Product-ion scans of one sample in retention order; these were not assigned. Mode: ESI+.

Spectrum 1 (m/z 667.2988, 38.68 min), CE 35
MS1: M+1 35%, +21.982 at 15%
635.241  100.00; 510.127  77.00; 636.265  31.67; 452.256  18.81; 511.151  16.47; 478.096  14.77; 495.997  8.62; 617.182  7.71;
631.144  6.39; 337.193  5.31; 599.162  5.16; 479.086  5.12; 453.368  4.74; 649.161  4.03; 591.212  3.12; 575.161  3.07;
607.256  3.05; 618.143  2.94

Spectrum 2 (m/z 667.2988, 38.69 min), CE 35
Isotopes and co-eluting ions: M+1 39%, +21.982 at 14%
635.209  100.00; 510.169  77.69; 636.239  32.30; 511.281  16.82; 452.163  16.71; 478.085  11.93; 495.979  11.26; 617.167  8.18;
631.127  7.18; 453.332  5.79; 337.151  5.58; 607.248  4.87; 599.234  4.85; 479.128  3.44; 649.229  3.09; 618.319  2.74;
401.148  2.69; 632.123  2.66

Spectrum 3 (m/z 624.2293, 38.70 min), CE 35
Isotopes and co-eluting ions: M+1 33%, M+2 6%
588.930  100.00; 559.082  86.67; 541.043  18.19; 523.169  17.81; 311.110  12.52; 590.022  9.25; 560.000  8.81; 323.181  8.06;
325.112  3.38; 505.040  2.85; 340.913  2.52; 335.284  2.08; 353.167  1.97; 542.063  1.87; 401.249  1.74; 487.091  1.31;
347.208  1.12; 377.192  1.10

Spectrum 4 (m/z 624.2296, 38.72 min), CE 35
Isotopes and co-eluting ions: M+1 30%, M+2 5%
588.919  100.00; 559.034  81.25; 541.115  17.79; 523.097  15.17; 311.133  12.41; 590.036  10.06; 560.177  9.63; 323.143  9.36;
505.091  3.08; 401.252  2.93; 325.278  2.47; 524.085  2.44; 335.158  2.23; 542.245  1.82; 340.895  1.64; 353.084  1.43;
419.191  1.37; 377.166  1.28

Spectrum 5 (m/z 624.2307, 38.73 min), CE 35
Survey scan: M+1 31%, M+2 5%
588.898  100.00; 559.106  77.73; 541.079  16.03; 523.075  14.03; 589.973  10.99; 311.225  10.60; 323.103  9.29; 560.176  8.55;
558.491  5.10; 325.216  4.05; 505.122  3.07; 401.225  2.53; 335.265  2.18; 542.110  2.08; 377.280  2.01; 341.098  1.81;
419.062  1.40; 524.039  1.29

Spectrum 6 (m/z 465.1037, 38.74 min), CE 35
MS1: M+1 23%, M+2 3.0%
333.087  100.00; 334.101  6.29; 303.078  1.56

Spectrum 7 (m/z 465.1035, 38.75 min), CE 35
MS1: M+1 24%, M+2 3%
333.052  100.00; 334.067  4.90; 303.048  1.08

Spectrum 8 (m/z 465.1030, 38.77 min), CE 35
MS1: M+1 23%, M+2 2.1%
333.087  100.00; 334.175  5.90

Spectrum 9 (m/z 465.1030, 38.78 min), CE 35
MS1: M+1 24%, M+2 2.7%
333.064  100.00; 334.176  4.65

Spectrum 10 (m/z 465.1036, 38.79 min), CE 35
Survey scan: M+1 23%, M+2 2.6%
333.052  100.00; 334.167  5.49

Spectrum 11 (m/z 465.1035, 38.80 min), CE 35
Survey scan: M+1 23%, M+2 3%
333.029  100.00; 334.030  6.93

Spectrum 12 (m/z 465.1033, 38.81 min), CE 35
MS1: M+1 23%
333.080  100.00; 334.124  6.80

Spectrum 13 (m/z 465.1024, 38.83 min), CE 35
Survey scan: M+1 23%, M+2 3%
333.035  100.00; 334.196  5.00

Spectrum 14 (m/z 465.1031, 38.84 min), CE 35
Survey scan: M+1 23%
333.085  100.00; 334.100  6.41

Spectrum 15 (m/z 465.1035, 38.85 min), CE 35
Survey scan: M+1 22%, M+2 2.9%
333.045  100.00; 334.167  5.97

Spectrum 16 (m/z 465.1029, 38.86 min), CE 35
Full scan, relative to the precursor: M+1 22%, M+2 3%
333.100  100.00; 334.129  7.64

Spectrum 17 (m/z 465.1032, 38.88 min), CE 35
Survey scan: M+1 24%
333.077  100.00; 334.186  6.74

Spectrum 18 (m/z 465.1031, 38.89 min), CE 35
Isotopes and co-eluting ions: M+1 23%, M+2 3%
333.090  100.00; 334.111  7.19

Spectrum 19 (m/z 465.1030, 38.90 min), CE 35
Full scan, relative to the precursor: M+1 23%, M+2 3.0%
333.056  100.00; 334.216  5.42

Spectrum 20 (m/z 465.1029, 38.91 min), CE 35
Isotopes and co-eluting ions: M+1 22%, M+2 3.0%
333.096  100.00; 334.119  5.77

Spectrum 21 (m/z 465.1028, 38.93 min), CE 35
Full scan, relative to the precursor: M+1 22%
333.095  100.00; 334.114  5.38

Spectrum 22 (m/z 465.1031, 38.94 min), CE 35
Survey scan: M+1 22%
333.078  100.00; 334.106  7.39; 303.145  1.07

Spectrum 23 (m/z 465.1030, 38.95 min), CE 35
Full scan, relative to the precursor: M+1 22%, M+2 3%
333.142  100.00; 334.250  4.40; 303.183  1.52

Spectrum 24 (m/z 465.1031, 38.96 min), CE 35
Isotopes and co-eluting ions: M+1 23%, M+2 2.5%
333.105  100.00; 334.105  6.67; 303.081  1.62

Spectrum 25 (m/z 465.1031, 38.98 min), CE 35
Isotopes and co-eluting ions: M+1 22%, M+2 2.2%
333.065  100.00; 334.179  6.02; 303.047  2.25

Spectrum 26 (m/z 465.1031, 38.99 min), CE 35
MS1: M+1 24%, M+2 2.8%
333.031  100.00; 334.140  6.18; 303.069  3.29

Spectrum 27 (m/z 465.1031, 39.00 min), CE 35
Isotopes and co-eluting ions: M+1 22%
333.112  100.00; 334.124  5.08; 303.163  3.98

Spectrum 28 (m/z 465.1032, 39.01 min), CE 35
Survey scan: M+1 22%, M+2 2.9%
333.150  100.00; 334.219  5.39; 303.070  4.71

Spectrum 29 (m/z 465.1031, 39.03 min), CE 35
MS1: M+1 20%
333.116  100.00; 303.147  6.53; 334.195  6.22

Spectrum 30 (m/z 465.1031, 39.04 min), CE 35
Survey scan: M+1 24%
333.110  100.00; 303.100  8.59; 334.078  4.48

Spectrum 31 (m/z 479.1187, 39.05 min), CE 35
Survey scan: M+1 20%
317.089  100.00; 318.155  2.33

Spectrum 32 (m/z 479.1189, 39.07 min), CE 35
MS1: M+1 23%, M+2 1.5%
317.069  100.00; 318.058  2.86

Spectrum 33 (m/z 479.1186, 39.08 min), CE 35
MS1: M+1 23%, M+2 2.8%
317.070  100.00; 318.164  2.57

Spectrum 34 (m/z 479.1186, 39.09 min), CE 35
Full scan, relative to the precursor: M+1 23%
317.117  100.00; 318.081  2.51

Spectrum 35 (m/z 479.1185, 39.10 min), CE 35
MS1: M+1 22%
317.136  100.00; 318.221  2.45

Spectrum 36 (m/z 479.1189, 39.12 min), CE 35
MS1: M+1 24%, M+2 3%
317.096  100.00; 318.207  2.21

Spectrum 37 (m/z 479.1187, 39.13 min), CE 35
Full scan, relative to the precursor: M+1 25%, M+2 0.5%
317.099  100.00; 318.196  3.24

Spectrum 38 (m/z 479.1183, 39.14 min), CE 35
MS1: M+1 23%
317.088  100.00; 318.187  2.63

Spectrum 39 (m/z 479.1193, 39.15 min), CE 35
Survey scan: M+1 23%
317.061  100.00; 318.190  2.35

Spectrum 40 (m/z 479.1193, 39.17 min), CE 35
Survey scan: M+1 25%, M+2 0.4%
317.071  100.00; 318.171  3.44

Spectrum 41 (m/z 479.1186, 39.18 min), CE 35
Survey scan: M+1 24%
317.099  100.00; 318.106  2.89

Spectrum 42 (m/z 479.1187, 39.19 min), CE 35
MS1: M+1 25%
317.105  100.00; 318.167  3.03

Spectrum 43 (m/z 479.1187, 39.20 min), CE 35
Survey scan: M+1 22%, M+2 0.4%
317.079  100.00; 318.082  2.42

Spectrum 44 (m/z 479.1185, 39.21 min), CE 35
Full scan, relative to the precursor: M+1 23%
317.147  100.00; 318.138  3.35

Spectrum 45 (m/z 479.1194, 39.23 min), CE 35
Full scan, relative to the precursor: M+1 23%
317.094  100.00; 318.077  3.36

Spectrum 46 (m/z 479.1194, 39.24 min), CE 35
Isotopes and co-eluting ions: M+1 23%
317.061  100.00; 318.153  3.03

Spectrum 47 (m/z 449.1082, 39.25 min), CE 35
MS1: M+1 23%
287.045  100.00; 288.197  2.98

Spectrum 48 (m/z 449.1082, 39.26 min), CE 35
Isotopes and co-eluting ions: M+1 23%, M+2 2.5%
287.041  100.00; 288.108  3.21

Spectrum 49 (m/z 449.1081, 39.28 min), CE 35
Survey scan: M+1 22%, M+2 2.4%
287.063  100.00; 288.110  2.89

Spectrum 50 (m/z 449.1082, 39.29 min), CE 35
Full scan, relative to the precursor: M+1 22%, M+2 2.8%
287.052  100.00; 288.052  2.20

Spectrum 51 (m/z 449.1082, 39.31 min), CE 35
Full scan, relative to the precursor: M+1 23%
287.087  100.00; 288.203  2.94

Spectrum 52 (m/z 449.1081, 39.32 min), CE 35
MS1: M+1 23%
287.023  100.00; 288.098  2.91

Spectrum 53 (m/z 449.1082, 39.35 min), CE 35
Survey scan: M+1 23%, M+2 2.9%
287.060  100.00; 288.174  3.31

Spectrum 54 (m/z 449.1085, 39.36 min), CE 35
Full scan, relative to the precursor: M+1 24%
287.074  100.00; 288.092  3.47

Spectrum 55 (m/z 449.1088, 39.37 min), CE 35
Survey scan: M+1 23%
287.076  100.00; 288.168  3.56

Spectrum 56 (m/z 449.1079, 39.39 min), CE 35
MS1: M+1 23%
287.042  100.00; 288.194  1.93

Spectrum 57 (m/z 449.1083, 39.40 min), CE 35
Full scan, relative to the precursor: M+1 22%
287.079  100.00; 288.108  2.52

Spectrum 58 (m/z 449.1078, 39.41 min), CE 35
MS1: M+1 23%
287.094  100.00; 288.205  2.73

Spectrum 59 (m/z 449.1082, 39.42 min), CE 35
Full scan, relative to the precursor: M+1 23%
287.085  100.00; 288.100  1.11

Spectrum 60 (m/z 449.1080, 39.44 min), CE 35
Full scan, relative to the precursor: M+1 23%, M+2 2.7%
287.048  100.00; 288.116  2.58

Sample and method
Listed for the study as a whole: Lotus japonicus, blank sample
Mass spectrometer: LTQ-FT (Thermo Fisher Scientific)
Sample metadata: tissue: flower; organism: Lotus japonicus; ecotype: MG-20
Title: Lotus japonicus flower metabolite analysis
